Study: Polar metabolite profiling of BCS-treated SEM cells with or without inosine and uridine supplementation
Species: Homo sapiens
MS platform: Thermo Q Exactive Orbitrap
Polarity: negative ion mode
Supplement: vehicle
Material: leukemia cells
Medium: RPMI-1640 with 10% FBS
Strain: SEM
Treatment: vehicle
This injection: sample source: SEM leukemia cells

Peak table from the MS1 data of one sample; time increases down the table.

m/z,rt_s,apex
124.989,765,4.6e5
157.015,765,2.6e5
140.984,765,2.4e5
185.010,765,1.5e5
335.026,765,7.3e4
241.036,765,5.3e4
255.015,765,4.4e4
297.047,765,4.3e4
228.999,765,3.6e4
586.992,765,3.4e4
185.083,765,3.2e4
140.000,765,3.1e4
138.972,765,2.8e4
86.758,765,2.7e4
139.005,766,1.2e5
167.000,766,8.9e4
190.037,766,4.7e4
166.958,766,3.9e4
184.962,766,3.6e4
450.999,766,3.0e4
231.955,768,7.1e4
318.047,768,4.0e4
124.005,768,3.4e4
130.016,768,3.1e4
143.977,769,2.9e5
567.065,769,4.4e4
95.014,769,4.1e4
132.032,769,3.3e4
517.083,769,3.3e4
659.092,769,2.9e4
336.899,769,2.6e4
134.026,770,3.5e4
173.046,770,2.9e4
226.182,770,2.7e4
120.974,770,2.4e4
371.974,770,2.2e4
368.055,771,7.4e4
100.012,771,4.2e4
403.052,771,3.8e4
184.980,771,3.2e4
351.021,771,3.1e4
415.052,771,3.0e4
136.005,771,2.8e4
187.967,772,6.8e5
591.084,772,8.4e4
327.857,772,5.5e4
113.979,772,4.5e4
317.051,772,4.3e4
329.855,772,4.0e4
235.046,772,2.8e4
213.005,772,2.7e4
228.014,772,2.6e4
94.984,772,2.3e4
307.031,774,3.0e5
365.036,774,1.9e5
182.059,774,2.8e4
127.008,774,2.8e4
115.005,775,8.5e5
367.052,775,5.0e5
522.062,775,4.9e4
131.000,775,4.9e4
204.016,775,3.7e4
164.029,775,3.0e4
224.907,775,3.0e4
145.015,776,1.2e6
292.978,776,1.6e5
72.993,776,1.3e5
584.977,776,5.1e4
186.989,776,5.0e4
125.997,776,4.0e4
146.995,776,3.3e4
128.984,776,3.2e4
160.026,776,2.9e4
125.901,776,2.3e4
161.010,777,3.9e5
180.976,777,3.4e4
389.017,778,7.0e4
369.959,778,5.3e4
291.981,778,4.6e4
448.932,778,4.3e4
173.083,778,2.3e4
396.970,780,1.8e5
373.022,780,9.5e4
146.019,780,6.7e4
520.061,780,4.1e4
204.914,780,2.9e4
491.048,780,2.8e4
319.031,781,3.5e5
370.955,781,1.6e5
340.203,781,4.3e4
130.089,781,3.2e4
247.009,781,3.2e4
219.051,781,2.6e4
80.965,782,6.2e5
112.989,782,2.7e5
359.024,782,3.5e4
162.014,782,2.8e4
172.971,783,3.8e4
391.052,783,2.3e4
128.529,784,5.7e4
225.008,784,5.5e4
170.995,784,5.5e4
343.031,784,5.1e4
116.008,784,4.2e4
537.053,784,4.1e4
156.031,784,3.9e4
398.966,784,3.5e4
309.915,784,2.4e4
345.058,786,6.4e5
159.529,786,3.3e5
521.058,786,1.8e5
502.013,786,1.0e5
386.008,786,6.5e4
243.051,786,3.8e4
497.078,786,3.6e4
220.147,786,3.4e4
235.171,786,3.2e4
94.030,786,3.1e4
492.863,786,2.7e4
267.035,786,2.6e4
240.052,787,7.7e5
128.037,787,7.5e5
342.044,787,5.7e5
216.052,787,3.3e5
418.029,787,3.1e5
387.057,787,7.9e4
210.992,787,6.8e4
641.134,787,4.5e4
423.040,787,4.0e4
328.048,787,3.9e4
137.534,787,3.5e4
241.218,787,3.2e4
125.037,787,2.3e4
277.943,788,1.4e5
424.036,788,1.2e5
663.115,788,1.2e5
146.047,788,1.2e5
433.062,788,9.1e4
172.063,788,8.7e4
196.062,788,5.2e4
523.074,788,5.0e4
495.080,788,3.3e4
243.015,788,3.0e4
127.078,788,2.9e4
364.026,789,1.7e5
440.010,789,1.3e5
284.041,789,9.8e4
425.038,789,6.2e4
505.064,789,5.3e4
487.073,789,4.6e4
162.021,789,4.2e4
790.941,789,4.1e4
716.037,789,4.0e4
347.062,789,3.9e4
380.000,789,3.2e4
288.975,789,3.0e4
226.182,789,2.7e4
557.081,789,2.6e4
80.017,789,2.2e4
145.015,790,7.6e5
419.046,790,4.0e5
461.992,790,8.6e4
358.018,790,6.1e4
685.099,790,5.3e4
355.052,790,3.8e4
128.037,792,7.4e5
435.078,792,2.3e5
373.041,792,1.8e5
209.010,792,1.4e5
335.062,792,5.2e4
467.067,792,3.9e4
277.020,792,3.3e4
210.041,792,2.9e4
201.005,792,2.9e4
257.030,793,2.2e5
479.067,793,1.3e5
178.999,793,6.5e4
635.093,793,5.2e4
263.041,793,4.0e4
371.974,793,3.6e4
437.057,793,3.3e4
113.001,793,3.1e4
291.008,793,3.1e4
382.965,794,1.1e5
331.844,794,9.4e4
395.172,794,2.6e4
94.984,794,2.4e4
138.021,795,4.6e5
189.956,795,4.3e4
153.993,795,3.2e4
235.046,795,3.0e4
359.043,795,2.8e4
586.993,795,2.7e4
477.052,795,2.6e4
145.015,796,7.2e5
187.959,796,1.3e5
329.846,796,7.9e4
215.020,796,5.1e4
152.982,796,4.6e4
572.001,796,2.8e4
231.948,798,9.8e5
275.041,798,8.1e5
321.046,798,1.6e5
394.943,798,8.3e4
533.077,798,6.6e4
239.020,798,5.1e4
125.902,798,2.7e4
168.031,798,2.7e4
394.753,798,2.5e4
182.015,798,1.9e4
197.997,799,3.7e4
108.005,799,3.3e4
305.015,799,2.9e4
379.006,799,2.7e4
164.985,799,2.5e4
136.005,799,2.5e4
240.871,799,2.5e4
163.063,799,2.4e4
185.046,799,2.3e4
197.010,800,1.4e5
401.057,800,3.0e4
308.026,800,2.9e4
227.020,801,2.1e5
139.016,801,2.5e4
203.057,801,2.2e4
431.047,803,6.9e4
198.987,803,3.3e4
280.903,803,3.0e4
201.005,803,2.5e4
294.974,804,2.5e4
234.992,804,1.9e4
331.031,805,3.8e5
163.075,805,1.1e5
175.034,805,9.1e4
145.099,805,7.4e4
273.061,805,6.5e4
291.072,805,5.9e4
197.997,805,3.1e4
281.248,805,3.1e4
135.046,805,2.8e4
116.008,805,2.3e4
389.036,805,2.1e4
269.131,805,2.1e4
173.119,805,2.0e4
153.114,806,1.3e5
87.009,807,4.7e5
313.004,807,3.9e5
385.042,807,5.1e4
417.067,807,4.6e4
181.993,807,2.8e4
132.032,807,2.6e4
188.021,807,2.5e4
155.011,807,2.0e4
210.973,809,6.7e4
345.047,809,3.2e4
175.040,809,2.8e4
136.864,809,2.5e4
393.031,810,6.5e4
356.976,810,5.0e4
242.961,810,3.1e4
185.970,810,2.7e4
442.962,810,2.4e4
203.057,810,2.4e4
173.083,810,2.2e4
368.966,810,2.0e4
250.145,810,1.8e4
359.026,811,1.0e5
175.019,811,8.2e4
288.949,811,6.3e4
332.034,811,5.8e4
144.031,811,2.8e4
287.041,812,7.3e4
395.046,812,4.1e4
175.087,812,3.9e4
314.007,812,3.4e4
363.996,812,2.9e4
276.016,812,2.6e4
112.989,813,2.5e5
389.985,813,4.4e4
311.004,813,3.9e4
127.041,813,2.8e4
226.182,813,2.5e4
197.098,813,2.2e4
259.009,815,2.5e5
241.003,815,1.8e5
315.000,815,6.5e4
187.062,815,3.5e4
269.030,815,3.4e4
138.003,815,3.1e4
185.119,815,2.7e4
126.906,815,2.5e4
178.015,815,2.1e4
210.932,815,2.0e4
308.990,815,1.8e4
145.015,816,6.9e5
273.025,816,2.1e5
210.992,816,8.8e4
236.998,816,3.5e4
183.031,816,2.6e4
100.004,816,2.3e4
128.037,817,7.1e5
80.965,817,5.6e5
336.057,817,1.6e5
570.997,817,1.4e5
422.996,817,5.8e4
379.006,817,5.0e4
253.002,817,4.7e4
398.956,817,3.6e4
479.048,817,3.5e4
182.994,817,3.2e4
456.939,817,3.0e4
244.906,817,3.0e4
185.156,817,2.7e4
153.993,817,2.5e4
391.982,817,2.2e4
274.950,817,2.2e4
341.109,817,2.0e4
380.047,818,8.6e4
370.041,818,5.1e4
95.014,818,3.1e4
395.173,818,2.9e4
260.873,818,2.6e4
99.020,818,2.5e4
547.074,818,2.3e4
379.052,818,2.2e4
277.020,818,2.1e4
341.073,818,2.1e4
112.989,819,2.4e5
265.148,819,2.9e4
151.041,819,2.4e4
88.040,821,3.3e4
168.031,821,2.4e4
311.880,821,2.4e4
175.018,822,9.1e4
347.003,822,5.0e4
94.977,822,3.3e4
321.001,822,2.3e4
130.052,822,1.8e4
317.015,823,1.0e5
369.008,823,5.9e4
231.051,823,2.8e4
167.995,823,2.6e4
243.015,823,2.6e4
150.021,823,2.6e4
157.052,823,2.5e4
281.248,823,2.3e4
381.031,823,2.3e4
144.977,823,2.0e4
128.037,824,6.8e5
99.009,824,4.8e5
112.989,824,2.5e5
271.009,824,1.1e5
125.037,824,2.3e4
127.078,824,2.1e4
205.000,824,2.0e4
216.993,824,1.9e4
80.965,825,6.1e5
285.025,825,2.5e5
140.984,825,4.8e4
333.019,825,3.3e4
463.072,825,3.1e4
143.036,825,2.5e4
347.048,827,3.5e4
403.032,827,2.7e4
359.062,827,2.5e4
164.985,827,2.1e4
100.012,828,3.0e4
329.015,828,3.0e4
197.996,828,2.9e4
292.891,828,2.9e4
222.983,828,2.7e4
387.057,828,2.6e4
136.941,828,2.4e4
130.089,828,2.4e4
335.008,828,2.3e4
199.098,828,2.0e4
333.046,829,2.0e5
207.015,829,2.8e4
124.005,829,2.6e4
100.004,829,2.5e4
330.980,829,2.3e4
297.047,829,2.0e4
319.013,830,4.0e4
246.930,830,2.3e4
136.005,830,2.1e4
96.962,830,1.5e4
541.067,831,1.0e5
175.036,831,3.3e4
394.999,831,3.1e4
77.970,831,2.2e4
245.039,831,1.9e4
368.966,833,2.4e4
442.962,833,2.3e4
138.021,834,4.6e5
225.004,834,2.5e4
174.966,834,2.0e4
108.005,835,2.5e4
451.073,835,2.1e4
196.977,836,3.9e5
206.031,836,4.0e4
